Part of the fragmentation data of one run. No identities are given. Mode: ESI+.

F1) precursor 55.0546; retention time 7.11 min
# MZ;Relative (%)
55.055;100
53.039;36
53.003;16
51.023;2

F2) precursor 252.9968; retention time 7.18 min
# MZ;Relative (%)
159.004;100
120.081;96
90.019;51
202.010;36
88.003;29
163.986;16
69.993;14
51.995;11
112.998;8
156.004;7
55.055;5

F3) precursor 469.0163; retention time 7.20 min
# MZ;Relative (%)
148.984;100
144.011;88
293.045;24
321.040;18
139.033;16
132.988;14
237.044;8
126.001;7
166.043;6
98.006;6
251.011;6
110.035;6
209.049;6
155.028;5
58.995;5
221.050;5
100.051;4
100.022;4
196.001;4
125.017;4
183.022;3
208.018;3

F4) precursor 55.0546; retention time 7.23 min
# MZ;Relative (%)
55.055;100
53.039;39
53.003;18
51.023;2

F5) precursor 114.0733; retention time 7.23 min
# MZ;Relative (%)
72.937;100
90.948;67
91.057;22
108.958;18
73.047;5
72.081;4
86.071;2
68.050;2
55.935;2
71.032;1
97.011;1

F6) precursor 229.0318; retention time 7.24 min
# MZ;Relative (%)
229.032;100
84.081;88
173.071;48
144.961;18
185.071;16
201.066;15
170.021;14
206.040;12
211.108;7
187.008;6
92.080;6
211.053;5
151.039;5
212.082;5
57.978;4
50.020;4

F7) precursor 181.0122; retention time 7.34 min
# MZ;Relative (%)
153.010;100
130.025;11
87.019;7
163.123;7
121.065;4
125.015;4
118.042;3
124.050;2
89.039;2
138.987;2
135.080;2
116.972;2
92.079;1
146.047;1
121.101;1
138.066;1
64.921;1

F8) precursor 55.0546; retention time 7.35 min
# MZ;Relative (%)
55.055;100
53.039;37
53.003;16
51.023;2

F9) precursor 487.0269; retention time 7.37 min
# MZ;Relative (%)
148.984;100
144.011;33
139.032;15
321.040;12
249.043;9
144.995;8
293.045;6
101.006;5
125.035;5
221.049;5
194.038;4
58.995;3
269.999;3
167.056;3
311.056;2
85.040;2
139.061;2
195.063;2
97.040;2
126.001;2
73.011;2
167.068;1

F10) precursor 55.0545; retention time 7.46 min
# MZ;Relative (%)
55.055;100
53.039;41
53.003;15
51.023;2

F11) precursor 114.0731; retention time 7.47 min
# MZ;Relative (%)
72.937;100
90.948;63
91.057;18
108.958;15
73.047;4
72.081;3
68.049;2
86.071;2
55.935;2

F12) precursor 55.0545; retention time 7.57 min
# MZ;Relative (%)
55.055;100
53.039;35
53.003;17
51.023;2

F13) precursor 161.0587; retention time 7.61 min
# MZ;Relative (%)
119.037;100
161.059;87
118.023;7
133.065;5
119.957;4
144.032;3
120.081;3
150.980;3
132.968;3
114.966;3
119.060;2
90.948;2
133.101;2
113.963;2
137.987;2
91.054;2
87.056;2
52.922;2

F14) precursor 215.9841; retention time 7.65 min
# MZ;Relative (%)
215.984;100
135.068;78
134.060;4
118.041;3
198.032;1
198.958;1
170.037;1

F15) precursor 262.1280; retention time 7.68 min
# MZ;Relative (%)
215.984;100
244.963;37
202.952;17
226.952;13
262.128;12
135.068;7
198.958;5
190.107;4
164.047;1
118.086;1

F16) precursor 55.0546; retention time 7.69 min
# MZ;Relative (%)
55.055;100
53.039;35
53.003;16
51.023;2

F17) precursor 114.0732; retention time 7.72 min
# MZ;Relative (%)
72.937;100
90.948;65
91.057;30
108.958;15
73.047;7
72.081;4
86.071;3
68.050;2
55.935;1

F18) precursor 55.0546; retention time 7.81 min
# MZ;Relative (%)
55.055;100
53.039;38
53.003;17
51.023;2
50.016;1

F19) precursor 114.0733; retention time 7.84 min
# MZ;Relative (%)
72.937;100
90.948;67
91.057;30
108.958;17
73.047;7
72.081;5
68.050;2
86.071;2
55.935;1

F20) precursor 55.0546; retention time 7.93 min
# MZ;Relative (%)
55.055;100
53.039;38
53.003;20
51.023;2

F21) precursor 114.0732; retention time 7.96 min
# MZ;Relative (%)
72.937;100
90.948;61
91.057;41
108.958;17
73.047;10
72.081;8
73.065;4
86.071;3
68.050;2
55.055;2
86.060;1
55.935;1
104.082;1

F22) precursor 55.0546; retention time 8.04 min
# MZ;Relative (%)
55.055;100
53.039;38
53.003;18
51.023;2

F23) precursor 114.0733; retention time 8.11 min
# MZ;Relative (%)
72.937;100
90.948;65
91.057;30
108.958;16
73.047;7
72.081;3
86.071;2
68.050;2
55.935;2

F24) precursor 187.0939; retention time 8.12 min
# MZ;Relative (%)
187.094;100
88.021;30
163.940;8
181.950;7
146.060;6
55.935;6
128.951;6
123.945;5
83.085;4
146.961;3
135.945;2
105.935;2
153.957;2
131.974;2
176.790;2
77.957;2
107.995;1
90.079;1
68.894;1

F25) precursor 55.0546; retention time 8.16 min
# MZ;Relative (%)
55.055;100
53.039;38
53.003;15
51.023;2
52.672;1
51.490;1

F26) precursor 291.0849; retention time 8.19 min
# MZ;Relative (%)
291.084;100
221.070;22
177.043;15
273.122;14
189.066;11
265.094;10
217.060;8
133.017;8
171.056;8
245.055;6
247.086;6
195.054;6
199.051;5
151.028;5
207.053;4
158.009;4
143.059;4
235.071;4

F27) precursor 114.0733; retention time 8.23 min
# MZ;Relative (%)
72.937;100
90.948;62
91.057;32
108.958;15
73.047;7
72.081;4
86.071;2
68.050;2
55.935;2
86.060;1

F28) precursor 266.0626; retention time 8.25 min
# MZ;Relative (%)
266.063;100
193.053;39
220.048;28
202.039;21
241.091;18
199.044;9
243.107;8
134.078;6
142.981;5
179.212;5

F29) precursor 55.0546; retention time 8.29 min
# MZ;Relative (%)
55.055;100
53.039;40
53.003;16

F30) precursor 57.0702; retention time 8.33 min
# MZ;Relative (%)
53.003;100

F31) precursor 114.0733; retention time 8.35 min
# MZ;Relative (%)
72.937;100
90.948;65
91.057;35
108.958;16
73.047;8
72.081;4
86.071;3
68.050;2
55.935;2
93.037;1

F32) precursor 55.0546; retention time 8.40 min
# MZ;Relative (%)
55.055;100
53.039;39
53.003;17
51.021;1

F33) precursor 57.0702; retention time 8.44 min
# MZ;Relative (%)
53.003;100
55.054;22
53.998;18

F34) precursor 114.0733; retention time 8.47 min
# MZ;Relative (%)
72.937;100
90.948;67
91.057;36
108.958;17
73.047;8
72.081;5
86.071;3
70.065;2
68.049;2
55.935;1
104.082;1

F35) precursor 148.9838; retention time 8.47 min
# MZ;Relative (%)
148.985;100
58.995;89
125.961;25
130.966;15
107.950;13
121.028;13
89.940;8
90.948;3
71.929;3
107.906;3
65.039;3
105.034;2
121.065;2
107.957;2
72.937;2
103.054;2
125.917;2
121.037;2
143.927;2
106.042;2
139.912;1
131.133;1

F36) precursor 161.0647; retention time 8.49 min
# MZ;Relative (%)
161.065;100
139.052;52
126.044;17
148.057;12
133.065;4
119.957;4
113.036;3
105.070;3
117.038;2
137.998;2
137.967;2
137.988;2
72.937;1
56.965;1
79.054;1

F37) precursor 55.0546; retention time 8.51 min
# MZ;Relative (%)
55.055;100
53.039;38
53.003;17
51.023;1

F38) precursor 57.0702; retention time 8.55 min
# MZ;Relative (%)
53.003;100

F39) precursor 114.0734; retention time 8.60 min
# MZ;Relative (%)
72.937;100
90.948;62
91.057;52
72.081;31
108.958;15
73.047;12
86.071;4
55.055;4
68.049;2
93.037;1
104.082;1
55.935;1
86.060;1
92.080;1
71.029;1

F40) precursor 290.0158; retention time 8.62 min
# MZ;Relative (%)
247.010;100
246.006;21
290.016;21
209.036;8
272.197;5

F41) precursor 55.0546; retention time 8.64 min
# MZ;Relative (%)
55.055;100
53.039;39
53.003;19
51.023;2

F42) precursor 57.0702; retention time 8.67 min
# MZ;Relative (%)
53.003;100
55.055;22

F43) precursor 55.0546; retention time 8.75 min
# MZ;Relative (%)
55.055;100
53.039;34
53.003;19
51.023;1

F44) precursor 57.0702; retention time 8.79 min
# MZ;Relative (%)
53.003;100

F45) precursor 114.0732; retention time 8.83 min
# MZ;Relative (%)
72.937;100
90.948;62
91.057;47
108.958;16
73.047;11
72.081;6
86.071;3
68.049;2
86.060;2
55.935;1
79.021;1
104.082;1
69.070;1

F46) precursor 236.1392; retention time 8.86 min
# MZ;Relative (%)
236.139;100
208.096;15
190.136;13
190.087;8
190.120;3
162.091;3
218.082;2
171.042;1
193.190;1

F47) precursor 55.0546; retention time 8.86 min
# MZ;Relative (%)
55.055;100
53.039;41
53.003;20
51.023;2

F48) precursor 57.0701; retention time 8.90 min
# MZ;Relative (%)
53.003;100

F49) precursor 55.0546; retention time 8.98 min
# MZ;Relative (%)
55.055;100
53.039;39
53.003;15
53.014;2
51.023;2

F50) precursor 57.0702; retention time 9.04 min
# MZ;Relative (%)
53.003;100

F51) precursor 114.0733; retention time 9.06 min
# MZ;Relative (%)
72.937;100
90.948;63
91.057;53
108.958;17
73.047;13
72.081;5
86.071;4
68.050;2
79.021;2
55.935;1
93.037;1

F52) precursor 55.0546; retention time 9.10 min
# MZ;Relative (%)
55.055;100
53.039;35
53.003;19
51.023;2

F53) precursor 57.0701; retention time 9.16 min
# MZ;Relative (%)
53.003;100

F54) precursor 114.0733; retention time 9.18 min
# MZ;Relative (%)
72.937;100
91.057;75
90.948;62
73.047;17
108.958;15
72.081;8
86.071;4
68.050;2
93.037;2
69.070;2
71.029;2
55.935;1
79.021;1
81.000;1
104.082;1
55.055;1
75.026;1
86.060;1

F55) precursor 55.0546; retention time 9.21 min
# MZ;Relative (%)
55.055;100
53.039;39
53.003;17
51.023;2

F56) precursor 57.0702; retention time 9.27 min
# MZ;Relative (%)
53.003;100

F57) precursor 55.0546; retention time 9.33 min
# MZ;Relative (%)
55.055;100
53.039;39
53.003;19
51.023;2

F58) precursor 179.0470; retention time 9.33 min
# MZ;Relative (%)
78.985;100
74.006;36
56.050;20
164.978;13
105.942;11
119.025;5
128.951;3
144.068;3
146.961;3
92.057;3
119.086;2
85.065;2
140.002;2
55.935;2
92.081;2
155.975;2

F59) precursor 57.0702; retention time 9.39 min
# MZ;Relative (%)
53.003;100
55.055;30

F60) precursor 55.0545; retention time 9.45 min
# MZ;Relative (%)
55.055;100
53.039;33
53.003;17
51.023;1
50.029;1

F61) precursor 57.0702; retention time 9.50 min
# MZ;Relative (%)
53.003;100

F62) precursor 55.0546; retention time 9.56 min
# MZ;Relative (%)
55.055;100
53.039;35
53.003;18
51.023;1

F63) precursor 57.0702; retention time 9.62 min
# MZ;Relative (%)
53.003;100

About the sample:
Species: Homo sapiens
Method: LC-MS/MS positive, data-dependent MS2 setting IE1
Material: cord serum
Study: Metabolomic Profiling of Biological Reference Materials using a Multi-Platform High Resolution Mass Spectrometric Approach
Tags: Metabolomics, Biofluid
